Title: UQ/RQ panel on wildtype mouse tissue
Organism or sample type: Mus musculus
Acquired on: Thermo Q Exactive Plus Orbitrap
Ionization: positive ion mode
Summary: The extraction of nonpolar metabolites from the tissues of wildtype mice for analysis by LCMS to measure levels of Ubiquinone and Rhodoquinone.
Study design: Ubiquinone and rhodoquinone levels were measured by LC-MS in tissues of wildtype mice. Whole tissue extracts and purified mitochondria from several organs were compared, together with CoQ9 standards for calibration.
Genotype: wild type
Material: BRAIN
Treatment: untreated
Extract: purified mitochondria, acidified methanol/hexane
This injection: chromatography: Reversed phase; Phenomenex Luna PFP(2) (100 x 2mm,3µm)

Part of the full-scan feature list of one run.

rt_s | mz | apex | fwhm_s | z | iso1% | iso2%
262 | 679.449 | 5.3e6 | 2 | 1 | 48 | -
262 | 776.233 | 2.2e6 | 2 | 1 | 73 | 61
262 | 724.506 | 9.9e5 | 2 | 1 | 47 | -
262 | 701.430 | 7.6e5 | 2 | - | - | -
262 | 614.622 | 2.2e5 | 24 | - | - | -
263 | 753.543 | 3.7e5 | 2 | - | - | -
263 | 661.427 | 2.5e5 | 2 | - | - | -
263 | 836.130 | 1.3e5 | 7 | 2 | 123 | -
264 | 774.608 | 6.9e5 | 2 | 1 | 44 | -
264 | 779.558 | 4.3e5 | 3 | - | - | -
264 | 826.678 | 2.3e6 | 4 | 1 | 54 | -
264 | 848.658 | 1.4e6 | 6 | 1 | 54 | 18
264 | 809.672 | 9.4e5 | 4 | - | - | -
264 | 864.635 | 4.9e5 | 4 | 1 | 55 | 28
264 | 646.616 | 3.1e5 | 4 | 1 | 48 | -
264 | 711.437 | 1.6e5 | 2 | - | - | -
265 | 732.561 | 5.0e5 | 2 | 1 | 51 | -
265 | 786.601 | 2.1e5 | 4 | - | - | -
265 | 788.612 | 1.3e5 | 2 | 1 | 48 | -
266 | 838.613 | 2.7e5 | 5 | 1 | 49 | -
266 | 627.420 | 1.8e5 | 2 | 1 | 32 | -
267 | 647.423 | 3.5e6 | 2 | 1 | 45 | -
267 | 726.484 | 6.7e5 | 2 | 1 | 43 | -
267 | 623.384 | 2.9e5 | 2 | 1 | 40 | -
267 | 703.409 | 2.4e5 | 2 | - | - | -
268 | 694.459 | 5.1e5 | 4 | 1 | 48 | -
268 | 671.383 | 1.4e5 | 3 | - | - | -
269 | 649.403 | 2.1e6 | 3 | 1 | 42 | 10
269 | 748.595 | 5.1e5 | 2 | - | - | -
269 | 664.458 | 2.7e5 | 29 | - | - | -
269 | 722.497 | 1.4e5 | 3 | 1 | 55 | -
269 | 760.630 | 3.7e6 | 2 | 1 | 48 | -
269 | 765.586 | 9.2e5 | 4 | - | - | -
269 | 644.501 | 2.0e5 | 4 | - | - | -
269 | 890.616 | 1.7e5 | 6 | - | - | -
269 | 897.749 | 1.7e5 | 5 | - | - | -
269 | 791.595 | 1.4e5 | 2 | - | - | -
269 | 680.610 | 1.4e5 | 10 | 1 | 40 | -
269 | 851.254 | 1.2e5 | 2 | - | - | -
270 | 666.427 | 6.4e5 | 2 | 1 | 48 | -
270 | 672.539 | 4.2e5 | 3 | 1 | 42 | -
270 | 663.451 | 3.5e5 | 20 | - | - | -
270 | 632.522 | 3.3e5 | 2 | - | - | -
270 | 883.781 | 1.9e5 | 2 | - | - | -
270 | 730.556 | 1.9e5 | 4 | 1 | 59 | -
270 | 607.562 | 1.5e5 | 6 | - | - | -
270 | 775.593 | 1.3e5 | 4 | - | - | -
270 | 608.572 | 1.2e5 | 4 | 1 | 63 | -
270 | 810.682 | 5.6e7 | 4 | 1 | 54 | 18
270 | 855.747 | 6.9e5 | 4 | - | - | -
270 | 810.365 | 3.6e5 | 4 | 1 | 58 | -
270 | 739.571 | 2.6e5 | 5 | - | - | -
271 | 832.662 | 4.6e7 | 3 | 1 | 53 | -
271 | 792.675 | 2.4e7 | 3 | 1 | 53 | 15
271 | 784.669 | 1.1e7 | 3 | 1 | 49 | -
271 | 630.618 | 7.7e6 | 3 | 1 | 45 | 13
271 | 806.651 | 7.0e6 | 3 | - | - | -
271 | 848.648 | 6.3e6 | 3 | 1 | 52 | -
271 | 766.659 | 4.2e6 | 3 | 1 | 51 | -
271 | 826.676 | 3.5e6 | 4 | 1 | 50 | -
271 | 648.629 | 3.3e6 | 3 | 1 | 47 | -
271 | 783.663 | 3.0e6 | 4 | - | - | -
271 | 786.602 | 1.6e6 | 5 | - | - | -
271 | 809.679 | 1.6e6 | 5 | - | - | -
271 | 604.604 | 1.4e6 | 3 | - | - | -
271 | 620.598 | 1.4e6 | 3 | 1 | 46 | -
271 | 734.569 | 1.3e6 | 4 | 1 | 45 | -
271 | 640.624 | 1.2e6 | 3 | 1 | 41 | -
271 | 788.612 | 1.2e6 | 5 | - | - | -
271 | 612.608 | 9.4e5 | 5 | 1 | 47 | -
271 | 840.692 | 9.3e5 | 4 | 1 | 48 | 25
271 | 787.592 | 9.2e5 | 3 | - | - | -
271 | 622.611 | 7.7e5 | 3 | 1 | 27 | -
271 | 646.616 | 6.9e5 | 3 | - | - | -
271 | 768.675 | 5.5e5 | 3 | - | - | -
271 | 864.644 | 4.9e5 | 3 | - | - | -
271 | 874.738 | 4.0e5 | 3 | - | - | -
271 | 810.998 | 3.6e5 | 3 | - | - | -
271 | 832.336 | 3.5e5 | 3 | 1 | 40 | -
271 | 832.403 | 3.0e5 | 3 | - | - | -
271 | 821.611 | 2.9e5 | 3 | - | - | -
271 | 832.992 | 2.8e5 | 2 | - | - | -
271 | 639.380 | 1.9e5 | 2 | 1 | 37 | -
271 | 720.586 | 1.5e5 | 5 | - | - | -
271 | 770.610 | 1.3e5 | 8 | - | - | -
271 | 898.401 | 1.2e5 | 4 | 3 | 203 | -
272 | 836.659 | 1.5e7 | 3 | 1 | 53 | 17
272 | 814.677 | 1.3e7 | 3 | 1 | 55 | 17
272 | 796.666 | 1.2e7 | 3 | 1 | 50 | 14
272 | 822.641 | 8.1e6 | 3 | 1 | 51 | -
272 | 834.681 | 7.6e6 | 3 | 1 | 21 | -
272 | 800.662 | 6.4e6 | 4 | 1 | 53 | 87
272 | 634.615 | 2.8e6 | 3 | - | - | -
272 | 900.742 | 1.4e6 | 4 | 1 | 61 | 19
272 | 862.670 | 1.1e6 | 3 | 1 | 53 | -
272 | 852.632 | 9.1e5 | 3 | 1 | 59 | -
272 | 652.626 | 8.9e5 | 3 | 1 | 41 | 12
272 | 616.604 | 5.1e5 | 3 | - | - | -
272 | 829.687 | 4.5e5 | 2 | - | - | -
272 | 907.567 | 4.2e5 | 3 | - | - | -
272 | 926.762 | 4.1e5 | 5 | 1 | 71 | 27
272 | 638.604 | 4.0e5 | 4 | - | - | -
272 | 664.621 | 3.7e5 | 3 | 1 | 43 | -
272 | 905.590 | 2.9e5 | 2 | - | - | -
272 | 602.591 | 2.8e5 | 3 | - | - | -
272 | 909.561 | 2.7e5 | 2 | - | - | -
272 | 902.579 | 2.0e5 | 2 | - | - | -
272 | 738.494 | 1.5e5 | 3 | - | - | -
272 | 628.600 | 1.4e5 | 4 | - | - | -
272 | 677.487 | 1.3e5 | 4 | - | - | -
272 | 721.464 | 1.3e5 | 3 | - | - | -
272 | 781.580 | 8.5e6 | 3 | - | - | -
272 | 776.626 | 4.2e6 | 3 | 1 | 47 | 15
272 | 835.596 | 1.6e6 | 3 | - | - | -
272 | 650.643 | 1.3e6 | 3 | 1 | 44 | -
272 | 605.538 | 9.4e5 | 3 | 1 | 44 | -
272 | 641.513 | 8.6e5 | 2 | 1 | 57 | -
272 | 665.494 | 5.5e5 | 3 | - | - | -
272 | 641.367 | 5.1e5 | 30 | - | - | -
272 | 685.392 | 4.2e5 | 30 | 1 | 43 | 18
272 | 667.528 | 4.2e5 | 3 | - | - | -
272 | 691.512 | 4.1e5 | 4 | - | - | -
272 | 740.494 | 4.0e5 | 3 | - | - | -
272 | 689.510 | 3.9e5 | 4 | - | - | -
272 | 679.461 | 3.7e5 | 2 | - | - | -
272 | 729.418 | 3.2e5 | 30 | 1 | 44 | 17
272 | 779.614 | 3.1e5 | 3 | - | - | -
272 | 705.523 | 2.9e5 | 5 | - | - | -
272 | 603.520 | 2.3e5 | 2 | - | - | -
272 | 717.424 | 2.2e5 | 2 | - | - | -
272 | 773.445 | 2.0e5 | 57 | 1 | 36 | -
272 | 950.768 | 1.8e5 | 5 | 1 | 48 | -
272 | 617.510 | 1.8e5 | 2 | - | - | -
272 | 976.771 | 1.5e5 | 5 | - | - | -
272 | 692.505 | 1.5e5 | 3 | - | - | -
272 | 601.523 | 1.3e5 | 5 | - | - | -
273 | 658.538 | 3.0e6 | 3 | 1 | 46 | 51
273 | 684.555 | 1.8e6 | 2 | 1 | 52 | 55
273 | 820.617 | 5.6e5 | 4 | - | - | -
273 | 758.569 | 5.2e5 | 6 | 1 | 61 | -
273 | 789.619 | 5.0e5 | 5 | - | - | -
273 | 712.468 | 2.5e5 | 4 | - | - | -
273 | 763.606 | 2.4e5 | 4 | - | - | -
273 | 748.630 | 2.1e5 | 2 | - | - | -
273 | 757.619 | 1.5e5 | 5 | - | - | -
273 | 615.581 | 1.4e5 | 5 | - | - | -
273 | 699.594 | 1.1e5 | 7 | - | - | -
273 | 830.633 | 3.5e6 | 4 | 1 | 52 | -
273 | 786.686 | 1.0e6 | 4 | 1 | 47 | -
273 | 744.573 | 3.5e5 | 6 | 1 | 47 | -
273 | 624.636 | 3.1e5 | 3 | - | - | -
273 | 888.631 | 2.6e5 | 3 | - | - | -
273 | 952.785 | 1.3e5 | 4 | - | - | -
273 | 899.753 | 1.2e5 | 3 | - | - | -
273 | 884.763 | 1.1e5 | 3 | 1 | 64 | -
274 | 607.391 | 3.2e6 | 2 | 1 | 43 | 10
274 | 624.419 | 1.3e6 | 2 | - | - | -
274 | 846.679 | 1.1e6 | 4 | 1 | 58 | -
274 | 652.450 | 8.5e5 | 2 | 1 | 45 | -
274 | 700.574 | 6.7e5 | 4 | 1 | 51 | -
274 | 918.649 | 6.2e5 | 4 | 1 | 57 | 39
274 | 818.623 | 5.1e5 | 6 | - | - | -
274 | 714.588 | 4.1e5 | 3 | - | - | -
274 | 771.572 | 3.9e5 | 2 | - | - | -
274 | 937.810 | 3.3e5 | 3 | 1 | 66 | -
274 | 681.480 | 3.1e5 | 4 | - | - | -
274 | 854.716 | 2.9e5 | 2 | - | - | -
274 | 876.680 | 2.5e5 | 4 | 1 | 59 | -
274 | 858.663 | 2.3e5 | 4 | - | - | -
274 | 644.630 | 2.0e5 | 2 | - | - | -
274 | 712.569 | 1.2e5 | 5 | - | - | -
274 | 756.614 | 1.1e5 | 4 | - | - | -
274 | 780.679 | 2.1e5 | 7 | - | - | -
274 | 612.508 | 1.2e5 | 4 | 1 | 47 | -
275 | 611.614 | 2.7e5 | 4 | - | - | -
275 | 641.474 | 2.1e5 | 2 | - | - | -
275 | 934.680 | 2.0e5 | 5 | 1 | 61 | -
275 | 870.706 | 1.6e5 | 2 | 1 | 67 | -
276 | 696.476 | 3.7e5 | 2 | 1 | 44 | -
276 | 679.451 | 3.5e5 | 4 | - | - | -
276 | 724.511 | 1.7e5 | 4 | 1 | 44 | -
276 | 623.385 | 1.5e5 | 3 | - | - | -
276 | 621.410 | 1.3e5 | 4 | 1 | 42 | -
277 | 850.674 | 1.9e6 | 8 | 1 | 54 | 17
277 | 793.608 | 3.4e5 | 3 | - | - | -
278 | 647.460 | 2.3e6 | 2 | 1 | 46 | 11
278 | 939.825 | 5.3e5 | 5 | 1 | 64 | -
278 | 767.602 | 3.3e5 | 4 | 1 | 49 | 19
278 | 866.643 | 2.5e5 | 11 | - | - | -
278 | 961.802 | 2.0e5 | 4 | 1 | 59 | 33
278 | 692.515 | 1.9e5 | 2 | 1 | 47 | -
278 | 603.536 | 1.9e5 | 6 | - | - | -
278 | 792.586 | 1.4e5 | 3 | - | - | -
278 | 662.593 | 1.2e5 | 6 | - | - | -
278 | 960.775 | 1.2e5 | 4 | - | - | -
279 | 614.625 | 2.1e5 | 18 | - | - | -
279 | 620.439 | 1.6e5 | 259 | - | - | -
279 | 630.630 | 1.6e5 | 4 | - | - | -
279 | 741.459 | 1.3e5 | 3 | 1 | 41 | -
279 | 863.619 | 1.2e5 | 6 | - | - | -
